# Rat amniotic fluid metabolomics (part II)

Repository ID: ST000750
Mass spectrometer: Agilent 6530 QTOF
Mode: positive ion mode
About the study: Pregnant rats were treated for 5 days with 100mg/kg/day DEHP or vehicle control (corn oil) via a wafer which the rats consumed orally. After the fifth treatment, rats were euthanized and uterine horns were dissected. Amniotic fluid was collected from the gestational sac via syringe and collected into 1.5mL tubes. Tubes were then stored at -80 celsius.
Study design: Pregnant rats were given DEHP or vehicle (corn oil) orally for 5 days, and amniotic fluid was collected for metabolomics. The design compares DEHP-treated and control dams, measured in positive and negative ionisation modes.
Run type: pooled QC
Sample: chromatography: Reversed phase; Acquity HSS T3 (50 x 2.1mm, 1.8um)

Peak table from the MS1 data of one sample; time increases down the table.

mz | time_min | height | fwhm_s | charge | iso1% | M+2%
72.081 | 2.71 | 3.8e3 | 56 | - | - | -
145.042 | 2.72 | 2.0e3 | 17 | - | - | -
151.036 | 2.73 | 1.9e3 | 13 | - | - | -
265.079 | 2.74 | 9.1e3 | 9 | 1 | 14 | -
127.050 | 2.74 | 7.8e3 | 8 | - | - | -
161.539 | 2.74 | 5.0e3 | 6 | - | - | -
254.136 | 2.75 | 2.3e3 | 7 | - | - | -
168.063 | 2.77 | 8.2e3 | 7 | - | - | -
157.083 | 2.77 | 3.2e3 | 7 | - | - | -
86.097 | 2.77 | 7.6e3 | 55 | - | - | -
211.106 | 2.79 | 3.3e3 | 9 | - | - | -
144.988 | 2.79 | 2.0e3 | 18 | - | - | -
250.093 | 2.80 | 7.2e3 | 5 | 1 | 11 | -
227.655 | 2.80 | 6.8e3 | 15 | - | - | -
312.126 | 2.80 | 3.5e3 | 5 | 1 | 16 | -
169.096 | 2.81 | 5.1e3 | 9 | - | - | -
142.966 | 2.81 | 3.4e3 | 59 | - | - | -
199.107 | 2.82 | 4.8e3 | 8 | 1 | 16 | -
221.090 | 2.82 | 3.8e3 | 7 | - | - | -
228.155 | 2.83 | 2.2e3 | 16 | 2 | 18 | -
158.003 | 2.84 | 4.6e3 | 24 | - | - | -
167.086 | 2.84 | 3.0e3 | 4 | - | - | -
328.140 | 2.85 | 7.1e3 | 8 | 1 | 16 | -
97.970 | 2.85 | 3.2e3 | 39 | - | - | -
97.973 | 2.90 | 2.5e3 | 4 | - | - | -
194.117 | 2.91 | 3.8e3 | 47 | - | - | -
267.079 | 2.91 | 3.2e3 | 4 | - | - | -
189.124 | 2.91 | 2.3e3 | 4 | - | - | -
187.041 | 2.92 | 3.9e3 | 5 | - | - | -
211.563 | 2.95 | 2.7e3 | 4 | - | - | -
227.136 | 2.97 | 2.3e3 | 9 | - | - | -
146.115 | 2.97 | 2.7e3 | 8 | - | - | -
202.143 | 2.98 | 1.1e4 | 7 | - | - | -
326.146 | 2.98 | 2.7e3 | 5 | - | - | -
188.567 | 3.01 | 2.4e3 | 7 | - | - | -
283.121 | 3.02 | 3.4e3 | 7 | - | - | -
129.979 | 3.03 | 2.0e3 | 14 | - | - | -
227.105 | 3.06 | 1.9e3 | 4 | - | - | -
171.062 | 3.07 | 4.7e3 | 5 | - | - | -
151.045 | 3.11 | 2.4e3 | 23 | - | - | -
200.072 | 3.12 | 1.1e4 | 6 | 1 | 11 | -
419.182 | 3.12 | 3.6e3 | 6 | 1 | 20 | 13
100.113 | 3.13 | 2.6e3 | 6 | - | - | -
202.109 | 3.14 | 5.4e3 | 7 | - | - | -
146.118 | 3.15 | 8.1e3 | 7 | - | - | -
520.176 | 3.22 | 3.9e3 | 9 | 1 | 28 | 18
142.060 | 3.22 | 2.0e3 | 22 | - | - | -
155.117 | 3.22 | 1.9e3 | 6 | - | - | -
279.083 | 3.23 | 2.1e3 | 5 | - | - | -
264.083 | 3.25 | 5.2e3 | 17 | - | - | -
384.116 | 3.26 | 1.0e4 | 7 | 1 | 18 | -
111.526 | 3.26 | 5.0e3 | 15 | - | - | -
718.266 | 3.26 | 2.5e3 | 12 | - | - | -
156.048 | 3.26 | 2.0e3 | 6 | - | - | -
120.532 | 3.27 | 4.5e3 | 14 | - | - | -
319.037 | 3.27 | 3.6e3 | 14 | - | - | -
134.061 | 3.27 | 2.4e3 | 6 | - | - | -
367.621 | 3.27 | 2.4e3 | 14 | 2 | 44 | -
90.056 | 3.27 | 8.7e3 | 9 | - | - | -
493.148 | 3.27 | 8.2e3 | 4 | 1 | 23 | 23
492.142 | 3.27 | 6.3e3 | 4 | - | - | -
696.285 | 3.27 | 4.5e3 | 4 | 1 | 37 | 9
290.083 | 3.27 | 4.0e3 | 13 | 1 | 16 | -
158.033 | 3.27 | 4.0e3 | 9 | 2 | 20 | -
481.170 | 3.27 | 3.6e3 | 4 | 1 | 25 | -
247.079 | 3.27 | 3.5e3 | 9 | 2 | 35 | -
464.206 | 3.27 | 3.1e3 | 5 | - | - | -
184.097 | 3.27 | 2.8e3 | 13 | - | - | -
499.159 | 3.28 | 6.4e3 | 13 | 1 | 28 | -
734.234 | 3.28 | 4.3e3 | 13 | 1 | 38 | 14
315.064 | 3.28 | 3.8e3 | 14 | 1 | 20 | -
740.248 | 3.28 | 2.8e3 | 10 | 1 | 29 | 15
274.038 | 3.28 | 2.2e3 | 12 | - | - | -
241.090 | 3.28 | 2.2e3 | 11 | - | - | -
299.092 | 3.29 | 6.2e3 | 17 | - | - | -
115.539 | 3.29 | 2.2e3 | 15 | - | - | -
142.064 | 3.29 | 2.0e3 | 8 | - | - | -
279.082 | 3.30 | 2.0e3 | 2 | - | - | -
359.190 | 3.32 | 3.2e3 | 14 | - | - | -
301.067 | 3.33 | 4.7e3 | 4 | - | - | -
143.996 | 3.33 | 2.2e3 | 4 | - | - | -
182.079 | 3.33 | 1.9e3 | 5 | - | - | -
140.068 | 3.34 | 2.3e3 | 12 | - | - | -
194.118 | 3.35 | 4.1e3 | 14 | - | - | -
194.069 | 3.35 | 1.9e3 | 4 | - | - | -
279.134 | 3.36 | 4.0e3 | 13 | 1 | 24 | -
59.050 | 3.41 | 2.0e3 | 5 | - | - | -
219.054 | 3.42 | 3.6e3 | 5 | - | - | -
100.113 | 3.43 | 6.5e3 | 6 | 1 | 10 | -
147.117 | 3.43 | 3.0e3 | 7 | - | - | -
126.982 | 3.44 | 5.4e3 | 58 | - | - | -
143.997 | 3.44 | 2.2e3 | 10 | - | - | -
193.096 | 3.47 | 2.3e3 | 8 | - | - | -
61.008 | 3.48 | 2.9e3 | 12 | - | - | -
203.027 | 3.48 | 2.8e3 | 11 | - | - | -
129.979 | 3.48 | 2.2e3 | 22 | - | - | -
256.076 | 3.52 | 3.6e3 | 5 | - | - | -
278.058 | 3.52 | 3.2e3 | 5 | - | - | -
217.105 | 3.55 | 9.6e3 | 7 | 1 | 13 | -
195.121 | 3.55 | 1.9e3 | 5 | - | - | -
291.045 | 3.56 | 3.5e3 | 7 | - | - | -
196.098 | 3.56 | 2.6e3 | 8 | - | - | -
653.219 | 3.57 | 6.0e3 | 6 | 1 | 50 | 55
197.128 | 3.57 | 4.6e3 | 6 | - | - | -
143.070 | 3.57 | 3.1e3 | 4 | - | - | -
170.060 | 3.57 | 2.1e3 | 7 | - | - | -
203.077 | 3.57 | 2.0e3 | 5 | - | - | -
132.092 | 3.57 | 9.9e3 | 3 | - | - | -
413.178 | 3.57 | 9.6e3 | 5 | 1 | 26 | -
147.060 | 3.57 | 6.3e3 | 6 | - | - | -
243.054 | 3.57 | 4.7e3 | 10 | - | - | -
447.136 | 3.57 | 3.8e3 | 7 | 1 | 32 | 86
652.225 | 3.57 | 3.1e3 | 6 | - | - | -
245.047 | 3.57 | 2.7e3 | 6 | - | - | -
160.090 | 3.57 | 2.6e3 | 7 | - | - | -
247.129 | 3.57 | 2.5e3 | 16 | - | - | -
142.064 | 3.57 | 1.9e3 | 11 | - | - | -
289.051 | 3.58 | 8.4e3 | 7 | - | - | -
431.169 | 3.58 | 6.7e3 | 7 | 1 | 30 | 74
130.067 | 3.58 | 6.1e3 | 8 | - | - | -
144.080 | 3.58 | 5.2e3 | 7 | - | - | -
651.223 | 3.58 | 4.6e3 | 6 | - | - | -
133.081 | 3.58 | 3.8e3 | 5 | - | - | -
145.076 | 3.58 | 2.5e3 | 4 | - | - | -
161.085 | 3.59 | 5.8e3 | 7 | - | - | -
131.066 | 3.60 | 3.0e3 | 7 | - | - | -
312.131 | 3.62 | 5.8e3 | 9 | 1 | 21 | -
334.113 | 3.64 | 9.7e3 | 4 | 1 | 15 | -
384.116 | 3.65 | 1.1e4 | 4 | 1 | 19 | -
367.151 | 3.70 | 2.3e3 | 6 | - | - | -
201.044 | 3.71 | 7.4e3 | 5 | - | - | -
132.102 | 3.72 | 9.5e3 | 93 | 1 | 13 | 5
89.531 | 3.72 | 9.4e3 | 5 | - | - | -
194.117 | 3.72 | 3.9e3 | 96 | - | - | -
98.536 | 3.72 | 3.0e3 | 5 | - | - | -
181.084 | 3.72 | 2.2e3 | 6 | - | - | -
158.004 | 3.75 | 5.1e3 | 125 | - | - | -
197.128 | 3.75 | 3.2e3 | 5 | - | - | -
59.050 | 3.76 | 4.2e3 | 6 | 1 | 10 | -
144.001 | 3.76 | 2.1e3 | 7 | - | - | -
219.054 | 3.77 | 8.0e3 | 5 | - | - | -
107.542 | 3.77 | 2.5e3 | 5 | - | - | -
131.523 | 3.82 | 3.0e3 | 5 | - | - | -
111.010 | 3.82 | 2.1e3 | 16 | - | - | -
461.215 | 3.87 | 4.3e3 | 3 | - | - | -
376.195 | 3.87 | 3.3e3 | 4 | - | - | -
185.128 | 3.88 | 4.7e3 | 7 | 1 | 13 | -
129.984 | 3.89 | 2.6e3 | 6 | - | - | -
272.137 | 3.90 | 2.1e3 | 10 | - | - | -
153.138 | 3.92 | 4.1e3 | 4 | - | - | -
143.998 | 3.96 | 2.7e3 | 13 | - | - | -
178.122 | 3.96 | 2.0e3 | 50 | - | - | -
304.152 | 3.96 | 2.0e3 | 14 | - | - | -
142.966 | 3.97 | 3.6e3 | 90 | - | - | -
143.034 | 3.98 | 2.1e3 | 21 | - | - | -
178.119 | 4.00 | 2.1e3 | 6 | - | - | -
178.084 | 4.01 | 2.5e3 | 4 | - | - | -
184.993 | 4.04 | 1.9e3 | 10 | - | - | -
181.086 | 4.07 | 2.3e3 | 5 | - | - | -
229.153 | 4.09 | 2.7e3 | 15 | - | - | -
143.998 | 4.09 | 2.6e3 | 23 | - | - | -
129.979 | 4.10 | 2.9e3 | 27 | - | - | -
187.094 | 4.10 | 2.8e3 | 5 | - | - | -
151.035 | 4.10 | 2.1e3 | 8 | - | - | -
130.003 | 4.10 | 2.0e3 | 27 | - | - | -
217.095 | 4.14 | 5.5e3 | 6 | - | - | -
236.129 | 4.15 | 5.2e3 | 5 | 1 | 19 | -
286.140 | 4.15 | 2.1e3 | 6 | 1 | 27 | -
171.112 | 4.17 | 1.9e3 | 5 | - | - | -
139.074 | 4.18 | 4.2e3 | 5 | - | - | -
296.135 | 4.21 | 4.5e3 | 4 | 1 | 25 | -
182.078 | 4.24 | 2.3e3 | 12 | - | - | -
220.119 | 4.28 | 2.8e3 | 6 | - | - | -
251.071 | 4.30 | 4.9e3 | 8 | 1 | 16 | -
175.034 | 4.31 | 4.4e3 | 7 | 1 | 11 | -
215.023 | 4.31 | 4.1e3 | 9 | - | - | -
281.114 | 4.31 | 2.9e3 | 10 | - | - | -
226.016 | 4.32 | 2.0e3 | 8 | - | - | -
135.102 | 4.33 | 3.7e3 | 5 | - | - | -
166.085 | 4.34 | 2.3e3 | 20 | - | - | -
158.117 | 4.35 | 6.6e3 | 4 | 1 | 13 | -
146.064 | 4.38 | 2.1e3 | 3 | - | - | -
247.086 | 4.42 | 3.2e3 | 4 | - | - | -
247.083 | 4.43 | 3.0e3 | 5 | - | - | -
249.157 | 4.46 | 1.1e4 | 4 | 1 | 18 | -
227.175 | 4.46 | 3.5e3 | 3 | - | - | -
97.037 | 4.47 | 3.6e3 | 5 | - | - | -
320.080 | 4.47 | 2.9e3 | 4 | - | - | -
333.696 | 4.48 | 3.2e3 | 15 | - | - | -
229.154 | 4.52 | 4.8e3 | 13 | - | - | -
129.979 | 4.53 | 2.6e3 | 4 | - | - | -
132.004 | 4.55 | 3.4e3 | 61 | - | - | -
129.983 | 4.55 | 3.1e3 | 20 | - | - | -
248.119 | 4.57 | 3.0e3 | 7 | - | - | -
283.125 | 4.57 | 1.9e3 | 11 | - | - | -
150.052 | 4.58 | 2.2e3 | 8 | - | - | -
116.028 | 4.59 | 1.9e3 | 94 | - | - | -
184.996 | 4.61 | 1.9e3 | 5 | - | - | -
183.100 | 4.62 | 2.8e3 | 7 | - | - | -
179.069 | 4.63 | 2.0e3 | 5 | - | - | -
164.071 | 4.65 | 2.6e3 | 5 | - | - | -
242.064 | 4.68 | 2.5e3 | 8 | 1 | 19 | -
233.062 | 4.68 | 2.0e3 | 3 | - | - | -
215.023 | 4.69 | 7.2e3 | 9 | - | - | -
267.044 | 4.69 | 2.6e3 | 9 | - | - | -
257.035 | 4.69 | 2.6e3 | 10 | - | - | -
168.012 | 4.69 | 2.1e3 | 13 | - | - | -
226.016 | 4.70 | 3.6e3 | 7 | - | - | -
189.531 | 4.70 | 2.7e3 | 6 | - | - | -
273.218 | 4.70 | 2.3e3 | 4 | - | - | -
211.051 | 4.70 | 2.3e3 | 4 | - | - | -
321.063 | 4.70 | 2.2e3 | 7 | 1 | 21 | -
216.063 | 4.70 | 2.2e3 | 3 | - | - | -
175.034 | 4.71 | 6.9e3 | 10 | - | - | -
153.030 | 4.71 | 2.1e3 | 6 | - | - | -
251.071 | 4.72 | 8.2e3 | 9 | - | - | -
167.013 | 4.77 | 8.7e3 | 95 | - | - | -
181.084 | 4.77 | 2.8e3 | 5 | - | - | -
158.117 | 4.77 | 2.2e3 | 5 | - | - | -
202.048 | 4.78 | 4.1e3 | 8 | - | - | -
180.064 | 4.79 | 3.8e3 | 4 | - | - | -
144.986 | 4.79 | 1.9e3 | 38 | - | - | -
105.034 | 4.80 | 2.1e3 | 8 | - | - | -
178.122 | 4.80 | 2.0e3 | 46 | - | - | -
151.036 | 4.81 | 2.0e3 | 56 | - | - | -
261.132 | 4.83 | 8.0e3 | 6 | 1 | 12 | -
143.107 | 4.85 | 2.3e3 | 10 | - | - | -
130.158 | 4.85 | 2.0e3 | 5 | - | - | -
132.004 | 4.88 | 3.2e3 | 31 | - | - | -
158.997 | 4.88 | 2.2e3 | 62 | - | - | -
190.050 | 4.90 | 4.2e3 | 10 | - | - | -
228.064 | 4.92 | 9.1e3 | 5 | - | - | -
229.064 | 4.92 | 4.1e3 | 5 | - | - | -
184.998 | 4.93 | 2.1e3 | 7 | - | - | -
174.056 | 4.93 | 2.0e3 | 4 | - | - | -
143.034 | 4.93 | 2.2e3 | 56 | - | - | -
110.009 | 4.95 | 4.1e3 | 114 | - | - | -
234.134 | 4.98 | 7.0e3 | 8 | - | - | -
129.982 | 4.98 | 3.2e3 | 11 | - | - | -
136.545 | 4.98 | 2.2e3 | 8 | - | - | -
256.116 | 4.99 | 4.2e3 | 8 | - | - | -
277.131 | 5.00 | 2.4e3 | 7 | - | - | -
281.100 | 5.01 | 8.1e3 | 5 | 1 | 12 | -
241.108 | 5.01 | 2.6e3 | 5 | - | - | -
277.135 | 5.02 | 3.3e3 | 5 | - | - | -
166.086 | 5.02 | 2.8e3 | 18 | - | - | -
144.000 | 5.03 | 2.5e3 | 8 | - | - | -
329.111 | 5.06 | 4.3e3 | 8 | 1 | 18 | -
143.996 | 5.09 | 2.7e3 | 6 | - | - | -
126.984 | 5.10 | 7.1e3 | 92 | - | - | -
141.089 | 5.13 | 3.8e3 | 4 | - | - | -
259.088 | 5.15 | 3.9e3 | 3 | 1 | 17 | -
129.984 | 5.15 | 3.4e3 | 5 | - | - | -
129.990 | 5.19 | 3.2e3 | 15 | - | - | -
159.006 | 5.20 | 2.2e3 | 3 | - | - | -
126.992 | 5.21 | 6.2e3 | 5 | - | - | -
116.077 | 5.22 | 2.0e3 | 18 | - | - | -
211.154 | 5.23 | 2.8e3 | 5 | - | - | -
261.134 | 5.23 | 7.1e3 | 5 | 1 | 29 | -
144.008 | 5.27 | 2.1e3 | 3 | - | - | -
93.055 | 5.29 | 6.8e3 | 7 | 1 | 8 | -
273.076 | 5.29 | 4.2e3 | 7 | - | - | -
140.171 | 5.29 | 2.9e3 | 7 | - | - | -
223.012 | 5.29 | 1.9e3 | 5 | - | - | -
274.082 | 5.30 | 2.3e3 | 8 | - | - | -
183.001 | 5.31 | 3.0e3 | 3 | - | - | -
120.054 | 5.32 | 1.1e4 | 8 | - | - | -
182.994 | 5.38 | 3.5e3 | 4 | - | - | -
159.008 | 5.38 | 2.1e3 | 11 | - | - | -
126.993 | 5.39 | 6.5e3 | 10 | - | - | -
144.007 | 5.39 | 2.9e3 | 4 | - | - | -
151.043 | 5.41 | 2.0e3 | 20 | - | - | -
144.003 | 5.42 | 2.6e3 | 13 | - | - | -
181.090 | 5.43 | 4.6e3 | 6 | - | - | -
143.040 | 5.43 | 1.9e3 | 19 | - | - | -
159.004 | 5.43 | 2.7e3 | 8 | - | - | -
435.212 | 5.43 | 2.0e3 | 5 | 1 | 39 | -
170.027 | 5.45 | 7.4e3 | 11 | - | - | -
182.990 | 5.45 | 3.8e3 | 6 | - | - | -
295.156 | 5.47 | 2.6e3 | 4 | - | - | -
127.992 | 5.48 | 1.9e3 | 21 | - | - | -
118.087 | 5.49 | 3.6e3 | 281 | - | - | -
159.001 | 5.50 | 2.5e3 | 8 | - | - | -
86.098 | 5.52 | 3.0e3 | 176 | - | - | -
194.124 | 5.53 | 3.8e3 | 22 | - | - | -
151.038 | 5.54 | 2.2e3 | 7 | - | - | -
197.130 | 5.58 | 1.0e4 | 5 | 1 | 13 | -
216.066 | 5.61 | 2.2e3 | 7 | - | - | -
182.985 | 5.62 | 3.5e3 | 4 | - | - | -
132.103 | 5.63 | 6.4e3 | 216 | - | - | -
129.984 | 5.64 | 3.5e3 | 16 | - | - | -
281.099 | 5.64 | 2.6e3 | 7 | - | - | -
537.503 | 5.65 | 2.3e3 | 14 | 2 | 51 | -
194.117 | 5.68 | 3.6e3 | 5 | - | - | -
537.255 | 5.68 | 2.0e3 | 13 | 2 | 89 | -
144.000 | 5.73 | 3.0e3 | 20 | - | - | -
212.084 | 5.73 | 1.9e3 | 5 | - | - | -
229.060 | 5.75 | 4.8e3 | 5 | - | - | -
334.141 | 5.78 | 6.5e3 | 9 | 1 | 17 | -
136.043 | 5.83 | 2.0e3 | 3 | - | - | -
127.986 | 5.84 | 2.4e3 | 43 | - | - | -
97.972 | 5.86 | 2.9e3 | 75 | - | - | -
129.980 | 5.87 | 3.5e3 | 10 | - | - | -
184.998 | 5.91 | 2.2e3 | 12 | - | - | -
305.158 | 6.01 | 6.0e3 | 6 | 1 | 17 | -
263.139 | 6.07 | 2.4e3 | 20 | - | - | -
143.999 | 6.08 | 3.1e3 | 28 | - | - | -
379.195 | 6.09 | 3.9e3 | 4 | 1 | 17 | -
61.009 | 6.12 | 2.1e3 | 8 | - | - | -
217.040 | 6.12 | 2.1e3 | 8 | - | - | -
85.043 | 6.19 | 2.3e3 | 65 | - | - | -
158.005 | 6.21 | 5.1e3 | 199 | - | - | -
151.037 | 6.23 | 2.1e3 | 54 | - | - | -
162.539 | 6.27 | 3.7e3 | 7 | - | - | -
245.096 | 6.28 | 1.1e4 | 6 | - | - | -
267.081 | 6.28 | 5.0e3 | 4 | - | - | -
143.998 | 6.31 | 3.2e3 | 8 | - | - | -
203.139 | 6.31 | 2.4e3 | 5 | - | - | -
160.133 | 6.33 | 5.2e3 | 5 | - | - | -
385.126 | 6.36 | 3.5e3 | 6 | 1 | 24 | -
171.099 | 6.37 | 5.2e3 | 7 | 1 | 15 | -
217.041 | 6.37 | 1.9e3 | 9 | - | - | -
233.093 | 6.47 | 2.6e3 | 7 | - | - | -
144.001 | 6.48 | 2.7e3 | 5 | - | - | -
185.127 | 6.49 | 2.0e3 | 5 | - | - | -
143.997 | 6.51 | 3.0e3 | 5 | - | - | -
127.985 | 6.51 | 2.4e3 | 7 | - | - | -
127.986 | 6.52 | 2.2e3 | 29 | - | - | -
184.998 | 6.54 | 2.1e3 | 20 | - | - | -
128.987 | 6.56 | 2.1e3 | 71 | - | - | -
171.100 | 6.58 | 3.1e3 | 5 | 1 | 11 | -
283.133 | 6.59 | 1.9e3 | 6 | - | - | -
369.132 | 6.60 | 4.8e3 | 8 | 1 | 23 | -
329.138 | 6.60 | 3.7e3 | 6 | - | - | -
311.130 | 6.60 | 2.3e3 | 8 | - | - | -
182.566 | 6.61 | 3.6e3 | 7 | - | - | -
184.995 | 6.61 | 2.1e3 | 4 | - | - | -
127.557 | 6.62 | 4.7e3 | 4 | - | - | -
259.087 | 6.62 | 4.6e3 | 4 | 1 | 13 | -
59.050 | 6.62 | 3.0e3 | 4 | - | - | -
139.112 | 6.63 | 7.9e3 | 5 | 1 | 16 | -
155.037 | 6.63 | 2.9e3 | 4 | - | - | -
118.552 | 6.63 | 2.9e3 | 5 | - | - | -
116.070 | 6.63 | 2.3e3 | 34 | - | - | -
263.125 | 6.67 | 1.9e3 | 3 | - | - | -
184.996 | 6.70 | 2.5e3 | 3 | - | - | -
183.063 | 6.72 | 4.0e3 | 6 | - | - | -
127.986 | 6.74 | 2.5e3 | 53 | - | - | -
170.988 | 6.76 | 2.1e3 | 25 | - | - | -
184.995 | 6.77 | 2.2e3 | 7 | - | - | -
151.037 | 6.78 | 2.0e3 | 17 | - | - | -
143.034 | 6.79 | 2.4e3 | 178 | - | - | -
127.988 | 6.79 | 2.1e3 | 5 | - | - | -
196.095 | 6.79 | 2.0e3 | 7 | - | - | -
246.020 | 6.83 | 2.0e3 | 5 | - | - | -
255.128 | 6.87 | 5.8e3 | 4 | 1 | 19 | -
207.100 | 6.93 | 2.2e3 | 6 | - | - | -
197.115 | 6.93 | 2.1e3 | 4 | - | - | -
170.988 | 6.96 | 2.1e3 | 13 | - | - | -
215.128 | 6.98 | 3.1e3 | 5 | - | - | -
116.068 | 6.98 | 2.1e3 | 7 | - | - | -
260.186 | 7.03 | 3.8e3 | 5 | - | - | -
349.184 | 7.04 | 6.5e3 | 5 | 1 | 16 | -
151.036 | 7.04 | 2.3e3 | 22 | - | - | -
297.139 | 7.07 | 4.1e3 | 5 | 1 | 23 | -
299.154 | 7.08 | 2.8e3 | 5 | 1 | 19 | -
85.043 | 7.11 | 2.3e3 | 33 | - | - | -
196.095 | 7.14 | 5.7e3 | 7 | - | - | -
127.042 | 7.15 | 2.1e3 | 3 | - | - | -
174.113 | 7.16 | 3.7e3 | 7 | - | - | -
116.030 | 7.19 | 2.2e3 | 124 | - | - | -
263.127 | 7.22 | 2.4e3 | 5 | - | - | -
215.126 | 7.27 | 6.7e3 | 4 | - | - | -
116.070 | 7.30 | 2.0e3 | 46 | - | - | -
242.175 | 7.32 | 3.0e3 | 5 | - | - | -
149.003 | 7.34 | 2.3e3 | 115 | - | - | -
219.099 | 7.37 | 2.3e3 | 4 | - | - | -
311.130 | 7.39 | 3.4e3 | 6 | - | - | -
283.134 | 7.40 | 1.1e4 | 6 | 1 | 18 | 10
182.566 | 7.40 | 7.6e3 | 6 | - | - | -
329.139 | 7.40 | 7.5e3 | 6 | 1 | 25 | -
203.078 | 7.40 | 3.9e3 | 7 | 2 | 31 | -
426.122 | 7.41 | 3.6e3 | 6 | 1 | 28 | -
183.075 | 7.41 | 1.9e3 | 5 | - | - | -
215.126 | 7.43 | 2.6e3 | 8 | - | - | -
143.998 | 7.45 | 3.6e3 | 69 | - | - | -
85.043 | 7.53 | 2.4e3 | 20 | - | - | -
167.104 | 7.59 | 6.7e3 | 6 | 1 | 10 | -
181.086 | 7.61 | 2.6e3 | 8 | - | - | -
184.996 | 7.62 | 2.5e3 | 18 | - | - | -
377.147 | 7.63 | 3.3e3 | 4 | 1 | 29 | -
147.058 | 7.64 | 5.9e3 | 5 | 1 | 13 | -
211.144 | 7.67 | 9.0e3 | 5 | 1 | 14 | -
362.242 | 7.67 | 4.3e3 | 9 | - | - | -
230.080 | 7.69 | 4.0e3 | 5 | - | - | -
208.100 | 7.69 | 3.6e3 | 6 | 1 | 24 | -
208.098 | 7.70 | 4.2e3 | 4 | - | - | -
127.986 | 7.70 | 2.3e3 | 13 | - | - | -
166.086 | 7.70 | 2.1e3 | 9 | - | - | -
143.994 | 7.74 | 3.5e3 | 6 | - | - | -
